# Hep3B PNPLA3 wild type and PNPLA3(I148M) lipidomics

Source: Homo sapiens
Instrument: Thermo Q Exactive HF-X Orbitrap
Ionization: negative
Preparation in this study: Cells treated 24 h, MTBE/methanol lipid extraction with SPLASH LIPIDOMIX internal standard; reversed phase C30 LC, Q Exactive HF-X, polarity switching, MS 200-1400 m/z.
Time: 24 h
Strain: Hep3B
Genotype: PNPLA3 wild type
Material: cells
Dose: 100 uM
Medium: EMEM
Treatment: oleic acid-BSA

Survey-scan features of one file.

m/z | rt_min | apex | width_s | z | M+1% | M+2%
243.9465 | 20.16 | 3.7e4 | 33 | - | - | -
977.7815 | 20.18 | 2.2e5 | 6 | 1 | 74 | 27
359.0708 | 20.18 | 7.8e4 | 10 | - | - | -
925.7500 | 20.19 | 2.1e5 | 5 | 1 | 56 | -
210.9685 | 20.19 | 4.3e4 | 10 | - | - | -
218.9958 | 20.21 | 3.8e4 | 8 | - | - | -
226.9656 | 20.22 | 2.5e5 | 48 | 1 | 18 | -
215.0045 | 20.22 | 7.6e4 | 9 | - | - | -
891.7217 | 20.24 | 5.6e4 | 6 | 1 | 70 | 59
285.9086 | 20.24 | 4.5e4 | 24 | - | - | -
849.7185 | 20.25 | 1.5e5 | 5 | 1 | 56 | -
225.0072 | 20.25 | 1.0e5 | 11 | - | - | -
257.0517 | 20.25 | 4.5e4 | 12 | - | - | -
217.0001 | 20.25 | 4.2e4 | 10 | - | - | -
261.0101 | 20.25 | 3.5e4 | 12 | - | - | -
1003.7969 | 20.27 | 2.1e5 | 5 | 1 | 68 | 27
242.1759 | 20.28 | 6.4e4 | 13 | - | - | -
228.9633 | 20.28 | 4.6e4 | 19 | - | - | -
977.7816 | 20.30 | 2.6e5 | 5 | 1 | 64 | -
248.8919 | 20.30 | 6.7e4 | 5 | - | - | -
918.7399 | 20.30 | 3.7e4 | 6 | 1 | 50 | -
917.7375 | 20.30 | 3.5e4 | 5 | - | - | -
429.1504 | 20.31 | 5.4e4 | 18 | - | - | -
224.9987 | 20.31 | 4.5e4 | 20 | - | - | -
249.0286 | 20.34 | 1.4e5 | 5 | - | - | -
303.9134 | 20.34 | 5.3e4 | 20 | - | - | -
361.1632 | 20.34 | 3.5e4 | 10 | - | - | -
248.8895 | 20.36 | 2.1e5 | 14 | - | - | -
1459.0429 | 20.36 | 7.9e4 | 13 | 1 | 45 | -
713.6204 | 20.36 | 5.9e4 | 22 | - | - | -
357.0110 | 20.36 | 5.7e4 | 8 | - | - | -
372.9015 | 20.36 | 4.2e4 | 15 | - | - | -
210.9986 | 20.36 | 4.0e4 | 22 | - | - | -
378.9182 | 20.37 | 3.2e5 | 22 | - | - | -
635.6346 | 20.37 | 1.1e5 | 94 | - | - | -
248.9841 | 20.37 | 8.0e4 | 6 | - | - | -
248.9933 | 20.37 | 6.8e4 | 22 | - | - | -
300.9018 | 20.37 | 6.5e4 | 6 | - | - | -
328.9034 | 20.37 | 4.3e4 | 22 | - | - | -
371.0444 | 20.37 | 3.9e4 | 22 | - | - | -
311.9341 | 20.37 | 3.9e4 | 14 | - | - | -
727.5996 | 20.37 | 3.8e4 | 22 | - | - | -
311.2228 | 20.37 | 3.7e4 | 136 | - | - | -
953.7813 | 20.39 | 1.2e5 | 6 | 1 | 62 | -
956.8651 | 20.39 | 9.1e4 | 5 | 1 | 74 | -
214.4370 | 20.39 | 8.9e4 | 22 | - | - | -
387.1022 | 20.39 | 4.3e4 | 25 | - | - | -
1484.0540 | 20.39 | 4.0e4 | 14 | 1 | 109 | -
1433.0278 | 20.39 | 3.7e4 | 14 | - | - | -
332.9218 | 20.40 | 1.5e5 | 22 | - | - | -
247.8198 | 20.40 | 9.8e4 | 18 | - | - | -
813.5974 | 20.40 | 9.6e4 | 9 | - | - | -
609.5581 | 20.40 | 8.6e4 | 19 | 1 | 34 | -
240.9284 | 20.40 | 5.1e4 | 14 | - | - | -
285.0314 | 20.40 | 4.8e4 | 6 | - | - | -
272.0192 | 20.40 | 4.7e4 | 22 | - | - | -
714.6223 | 20.40 | 3.5e4 | 13 | - | - | -
504.9361 | 20.42 | 2.3e5 | 6 | - | - | -
446.9056 | 20.42 | 1.7e5 | 19 | - | - | -
400.9090 | 20.42 | 1.5e5 | 19 | - | - | -
731.6224 | 20.42 | 1.0e5 | 20 | - | - | -
248.9357 | 20.42 | 1.0e5 | 14 | - | - | -
1011.8711 | 20.42 | 5.8e4 | 12 | - | - | -
640.5949 | 20.42 | 5.5e4 | 23 | - | - | -
369.9644 | 20.42 | 4.1e4 | 13 | - | - | -
298.9571 | 20.42 | 3.9e4 | 21 | - | - | -
510.8806 | 20.42 | 3.5e4 | 8 | - | - | -
430.9285 | 20.43 | 6.5e4 | 20 | - | - | -
218.8775 | 20.43 | 6.1e4 | 23 | - | - | -
439.8883 | 20.43 | 4.0e4 | 19 | - | - | -
248.9449 | 20.45 | 2.7e5 | 22 | - | - | -
248.8834 | 20.45 | 1.3e5 | 5 | - | - | -
650.6539 | 20.45 | 5.9e4 | 61 | - | - | -
308.9160 | 20.45 | 5.3e4 | 18 | - | - | -
356.1438 | 20.45 | 5.2e4 | 21 | - | - | -
241.9958 | 20.45 | 4.3e4 | 22 | - | - | -
267.0098 | 20.46 | 1.9e5 | 22 | - | - | -
362.9410 | 20.46 | 1.3e5 | 38 | - | - | -
915.7661 | 20.46 | 9.4e4 | 4 | 1 | 84 | -
1003.7969 | 20.46 | 7.0e4 | 4 | 1 | 71 | -
266.9322 | 20.46 | 6.6e4 | 15 | - | - | -
636.6380 | 20.46 | 5.4e4 | 71 | - | - | -
239.9025 | 20.46 | 3.6e4 | 17 | - | - | -
326.9046 | 20.46 | 3.5e4 | 14 | - | - | -
889.7506 | 20.48 | 7.3e4 | 4 | - | - | -
471.4038 | 20.48 | 4.8e4 | 22 | - | - | -
979.7966 | 20.49 | 1.6e5 | 5 | 1 | 66 | 30
394.8918 | 20.49 | 4.9e4 | 18 | - | - | -
805.5795 | 20.49 | 3.7e4 | 32 | - | - | -
250.9642 | 20.51 | 3.3e5 | 22 | - | - | -
500.4385 | 20.51 | 9.2e4 | 22 | - | - | -
359.0706 | 20.51 | 8.2e4 | 24 | - | - | -
317.9511 | 20.51 | 8.2e4 | 22 | - | - | -
541.4828 | 20.51 | 7.5e4 | 21 | - | - | -
214.4406 | 20.51 | 7.2e4 | 16 | - | - | -
328.9800 | 20.51 | 4.2e4 | 21 | - | - | -
497.4394 | 20.51 | 3.7e4 | 6 | - | - | -
581.1376 | 20.51 | 3.6e4 | 22 | - | - | -
317.9649 | 20.51 | 3.6e4 | 22 | - | - | -
402.9844 | 20.52 | 1.5e5 | 21 | - | - | -
248.9797 | 20.52 | 1.2e5 | 22 | - | - | -
977.7811 | 20.52 | 7.2e4 | 5 | 1 | 67 | -
248.9270 | 20.52 | 6.6e4 | 13 | - | - | -
396.9673 | 20.52 | 5.3e4 | 18 | - | - | -
268.9542 | 20.52 | 4.6e4 | 50 | - | - | -
302.8324 | 20.52 | 4.3e4 | 17 | - | - | -
316.9584 | 20.52 | 3.9e4 | 16 | - | - | -
280.9664 | 20.52 | 3.6e4 | 21 | - | - | -
607.6034 | 20.54 | 1.5e5 | 115 | - | - | -
348.9539 | 20.54 | 1.1e5 | 22 | - | - | -
622.6223 | 20.54 | 7.2e4 | 53 | - | - | -
312.1719 | 20.54 | 4.4e4 | 24 | - | - | -
736.5852 | 20.54 | 4.4e4 | 18 | - | - | -
251.0920 | 20.54 | 4.1e4 | 14 | - | - | -
248.7134 | 20.54 | 3.6e4 | 16 | - | - | -
527.4666 | 20.55 | 3.3e5 | 22 | 1 | 40 | -
536.8837 | 20.55 | 1.5e5 | 9 | - | - | -
238.9315 | 20.55 | 1.5e5 | 20 | - | - | -
709.6458 | 20.55 | 1.5e5 | 21 | 1 | 44 | -
611.5616 | 20.55 | 1.4e5 | 21 | 1 | 47 | -
430.0689 | 20.55 | 9.5e4 | 20 | - | - | -
407.1686 | 20.55 | 6.7e4 | 22 | - | - | -
667.6233 | 20.55 | 6.6e4 | 13 | - | - | -
367.9603 | 20.55 | 6.2e4 | 12 | - | - | -
250.1159 | 20.55 | 3.9e4 | 9 | - | - | -
464.9545 | 20.55 | 3.8e4 | 19 | - | - | -
410.9514 | 20.55 | 3.8e4 | 8 | - | - | -
396.8907 | 20.55 | 3.6e4 | 14 | - | - | -
583.5303 | 20.57 | 2.0e5 | 22 | 1 | 49 | -
294.9508 | 20.57 | 2.0e5 | 163 | - | - | -
204.9699 | 20.57 | 2.0e5 | 21 | - | - | -
1005.8125 | 20.57 | 1.8e5 | 5 | 1 | 72 | 24
250.1083 | 20.57 | 1.1e5 | 22 | - | - | -
436.9489 | 20.57 | 7.4e4 | 18 | - | - | -
457.3882 | 20.57 | 6.5e4 | 24 | - | - | -
569.5141 | 20.57 | 5.9e4 | 21 | - | - | -
296.8926 | 20.57 | 5.7e4 | 17 | - | - | -
814.6007 | 20.57 | 5.1e4 | 7 | - | - | -
610.5613 | 20.57 | 5.0e4 | 7 | - | - | -
511.4731 | 20.57 | 4.7e4 | 23 | - | - | -
373.0491 | 20.57 | 4.1e4 | 22 | - | - | -
206.9421 | 20.57 | 3.7e4 | 18 | - | - | -
757.6462 | 20.57 | 3.5e4 | 23 | - | - | -
514.4543 | 20.57 | 3.5e4 | 13 | - | - | -
639.5929 | 20.58 | 1.0e5 | 22 | - | - | -
234.9292 | 20.58 | 6.8e4 | 21 | - | - | -
273.9802 | 20.58 | 4.4e4 | 10 | - | - | -
723.6861 | 20.58 | 4.1e4 | 8 | - | - | -
499.4352 | 20.60 | 2.4e5 | 22 | - | - | -
504.9362 | 20.60 | 2.3e5 | 8 | - | - | -
300.9741 | 20.60 | 1.8e5 | 39 | - | - | -
621.6190 | 20.60 | 1.4e5 | 25 | - | - | -
374.9064 | 20.60 | 1.1e5 | 17 | - | - | -
581.5275 | 20.60 | 8.9e4 | 21 | - | - | -
221.8784 | 20.60 | 8.1e4 | 24 | - | - | -
695.6546 | 20.60 | 5.2e4 | 19 | - | - | -
714.6233 | 20.60 | 4.5e4 | 7 | - | - | -
715.6134 | 20.60 | 4.3e4 | 7 | - | - | -
216.9806 | 20.60 | 4.2e4 | 11 | - | - | -
297.0589 | 20.60 | 3.8e4 | 21 | - | - | -
542.4861 | 20.60 | 3.7e4 | 15 | - | - | -
606.9465 | 20.60 | 3.6e4 | 5 | - | - | -
956.8643 | 20.60 | 3.5e4 | 9 | - | - | -
555.4984 | 20.61 | 2.7e5 | 22 | 1 | 43 | 10
334.9970 | 20.61 | 1.8e5 | 22 | - | - | -
306.9189 | 20.61 | 1.7e5 | 19 | - | - | -
274.9765 | 20.61 | 1.6e5 | 9 | - | - | -
514.8928 | 20.61 | 1.2e5 | 8 | - | - | -
701.5840 | 20.61 | 1.0e5 | 24 | - | - | -
468.8963 | 20.61 | 1.0e5 | 8 | - | - | -
470.9717 | 20.61 | 9.6e4 | 9 | - | - | -
735.5813 | 20.61 | 9.4e4 | 9 | - | - | -
656.8851 | 20.61 | 9.0e4 | 10 | - | - | -
588.8976 | 20.61 | 8.9e4 | 9 | - | - | -
333.9378 | 20.61 | 8.2e4 | 10 | - | - | -
204.9399 | 20.61 | 8.1e4 | 22 | - | - | -
513.4512 | 20.61 | 8.0e4 | 22 | - | - | -
538.9590 | 20.61 | 7.7e4 | 8 | - | - | -
442.8936 | 20.61 | 6.8e4 | 8 | - | - | -
435.8936 | 20.61 | 6.1e4 | 20 | - | - | -
202.9390 | 20.61 | 6.1e4 | 14 | - | - | -
797.6027 | 20.61 | 5.2e4 | 17 | - | - | -
265.9506 | 20.61 | 5.1e4 | 9 | - | - | -
288.1397 | 20.61 | 4.9e4 | 24 | - | - | -
401.9254 | 20.61 | 4.5e4 | 7 | - | - | -
582.8803 | 20.61 | 4.4e4 | 8 | - | - | -
762.6030 | 20.61 | 4.2e4 | 20 | - | - | -
488.8930 | 20.61 | 4.1e4 | 7 | - | - | -
737.5808 | 20.61 | 3.8e4 | 19 | - | - | -
291.0335 | 20.61 | 3.7e4 | 20 | - | - | -
376.9036 | 20.61 | 3.5e4 | 5 | - | - | -
202.9283 | 20.63 | 2.7e5 | 23 | - | - | -
958.8805 | 20.63 | 1.8e5 | 5 | 1 | 63 | -
230.9312 | 20.63 | 5.5e4 | 21 | - | - | -
705.7124 | 20.63 | 5.4e4 | 23 | - | - | -
744.5976 | 20.63 | 4.3e4 | 23 | - | - | -
597.5461 | 20.63 | 4.3e4 | 20 | - | - | -
265.9375 | 20.63 | 3.8e4 | 23 | - | - | -
280.8984 | 20.63 | 3.7e4 | 18 | - | - | -
979.7974 | 20.66 | 1.1e5 | 8 | - | - | -
